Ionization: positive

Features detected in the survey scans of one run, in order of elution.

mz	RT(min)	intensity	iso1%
439.216	7.69	4.5e3	-
722.498	7.69	4.4e3	-
321.226	7.69	4.0e3	-
335.165	7.69	2.6e4	20
536.371	7.69	1.8e4	-
730.536	7.69	1.7e4	-
723.492	7.69	1.7e4	-
393.199	7.69	1.6e4	19
565.313	7.69	1.6e4	-
770.602	7.69	1.2e4	25
614.451	7.69	1.2e4	36
558.352	7.69	1.2e4	-
469.229	7.69	1.0e4	23
498.447	7.69	9.1e3	-
165.127	7.69	8.5e3	-
91.054	7.69	6.7e3	-
121.101	7.69	6.7e3	-
396.292	7.69	5.6e3	-
721.466	7.69	5.6e3	-
167.142	7.69	5.2e3	-
750.523	7.69	5.2e3	-
550.422	7.69	5.2e3	45
95.085	7.69	5.0e3	-
722.506	7.69	4.5e3	-
334.165	7.69	4.3e3	-
151.112	7.69	4.2e3	-
775.360	7.69	3.9e3	-
830.561	7.70	2.0e4	28
816.582	7.70	1.7e4	33
707.374	7.70	1.5e4	40
790.554	7.70	1.4e4	-
854.560	7.70	1.4e4	43
808.867	7.70	1.2e4	-
639.387	7.70	1.1e4	37
461.193	7.70	1.1e4	-
666.479	7.70	1.1e4	36
725.829	7.70	9.0e3	-
783.069	7.70	7.6e3	-
793.555	7.70	6.3e3	-
406.264	7.70	6.0e3	-
